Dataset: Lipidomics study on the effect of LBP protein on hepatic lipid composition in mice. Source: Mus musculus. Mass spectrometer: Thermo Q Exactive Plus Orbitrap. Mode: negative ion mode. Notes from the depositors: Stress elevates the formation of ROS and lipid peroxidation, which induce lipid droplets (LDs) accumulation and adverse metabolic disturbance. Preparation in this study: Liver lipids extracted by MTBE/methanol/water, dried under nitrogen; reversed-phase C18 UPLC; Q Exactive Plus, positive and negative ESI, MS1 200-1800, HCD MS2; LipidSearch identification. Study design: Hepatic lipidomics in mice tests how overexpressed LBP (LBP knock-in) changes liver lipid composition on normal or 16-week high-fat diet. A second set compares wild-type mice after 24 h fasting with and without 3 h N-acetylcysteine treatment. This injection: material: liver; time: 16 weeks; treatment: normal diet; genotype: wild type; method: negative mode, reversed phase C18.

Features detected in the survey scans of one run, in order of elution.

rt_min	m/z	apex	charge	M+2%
8.12	877.2102	2.1e5	-	-
8.12	830.4901	2.0e5	1	-
8.12	1063.4904	1.2e5	-	-
8.12	239.0576	9.3e4	-	-
8.12	223.0263	7.0e4	-	-
8.12	269.0860	6.4e4	-	-
8.12	215.0645	6.1e4	-	-
8.12	959.4555	4.3e4	-	-
8.14	930.4964	2.7e5	1	-
8.14	1072.4892	2.3e5	-	-
8.14	998.4839	2.2e5	1	-
8.14	909.5461	1.7e5	1	-
8.14	946.4706	1.7e5	1	-
8.14	852.5020	1.5e5	1	-
8.14	1066.4715	1.4e5	1	-
8.14	457.3140	1.1e5	-	-
8.14	914.5194	1.1e5	-	-
8.14	287.2207	1.0e5	-	-
8.14	271.0052	9.5e4	-	-
8.14	1082.4435	8.5e4	-	-
8.14	298.9999	7.0e4	-	-
8.14	217.1059	6.8e4	-	-
8.14	303.1427	3.8e4	-	-
8.17	900.5707	2.1e5	1	-
8.17	200.1349	2.0e5	-	-
8.17	926.4848	1.5e5	-	-
8.17	1134.4593	1.4e5	-	-
8.17	994.4752	1.3e5	-	-
8.17	740.5197	1.1e5	-	-
8.17	942.4679	1.0e5	-	-
8.17	817.5320	1.0e5	-	-
8.17	200.1405	9.0e4	-	-
8.17	200.3861	8.7e4	-	-
8.17	982.5112	8.7e4	-	-
8.17	467.2395	6.7e4	-	-
8.17	312.2240	6.3e4	-	-
8.19	1054.5166	3.4e5	1	-
8.19	840.5256	2.9e5	1	42
8.19	908.5121	1.8e5	-	-
8.19	980.5137	1.7e5	-	-
8.19	922.4774	1.6e5	-	-
8.19	212.6389	1.5e5	-	-
8.19	902.5163	1.4e5	-	-
8.19	493.2387	1.2e5	-	-
8.19	934.5177	1.1e5	-	-
8.19	1002.5024	1.0e5	-	-
8.19	1064.4839	7.8e4	-	-
8.19	281.1737	7.3e4	-	-
8.19	460.3273	5.8e4	-	-
8.19	262.1358	4.8e4	-	-
8.19	920.4949	4.4e4	-	-
8.19	231.0030	4.4e4	-	-
8.21	862.5542	3.2e5	1	-
8.21	758.4934	1.8e5	1	-
8.21	1048.4998	1.2e5	-	-
8.21	1116.4875	9.7e4	-	-
8.21	229.8722	9.6e4	-	-
8.21	765.5719	7.8e4	-	-
8.21	876.4993	7.7e4	-	-
8.21	225.1476	5.0e4	-	-
8.21	659.3976	4.8e4	-	-
8.21	230.0470	4.7e4	-	-
8.21	223.0957	4.6e4	-	-
8.21	240.8687	4.2e4	-	-
8.24	301.5438	1.9e5	-	-
8.24	814.5112	1.4e5	-	-
8.24	1022.4875	9.9e4	-	-
8.24	686.4727	8.8e4	-	-
8.24	1015.4616	8.4e4	-	-
8.24	270.2137	8.0e4	-	-
8.24	207.0491	6.5e4	-	-
8.24	257.2103	6.0e4	-	-
8.24	299.2204	5.2e4	-	-
8.24	209.1163	4.3e4	-	-
8.26	1028.5020	1.7e5	-	-
8.26	335.8888	8.7e4	-	-
8.26	877.5734	7.0e4	-	-
8.26	782.5299	4.8e4	-	-
8.28	940.4498	2.8e5	-	-
8.28	866.4455	1.4e5	-	-
8.28	934.4332	1.1e5	-	-
8.28	1008.4368	1.1e5	-	-
8.28	794.4474	9.1e4	-	-
8.28	443.2985	7.6e4	-	-
8.28	504.8616	5.6e4	-	-
8.28	239.9474	4.9e4	-	-
8.28	219.8435	4.6e4	-	-
8.30	823.5446	2.6e5	-	-
8.30	820.5084	1.5e5	-	-
8.30	247.8080	1.5e5	-	-
8.30	828.4752	1.3e5	1	-
8.30	333.1330	1.3e5	-	-
8.30	524.8452	8.3e4	-	-
8.30	254.9371	5.3e4	-	-
8.30	443.8624	5.0e4	-	-
8.33	881.4722	2.8e5	-	-
8.33	602.4791	2.1e5	-	-
8.33	1063.4906	1.9e5	-	-
8.33	435.8909	1.1e5	-	-
8.33	276.7973	8.0e4	-	-
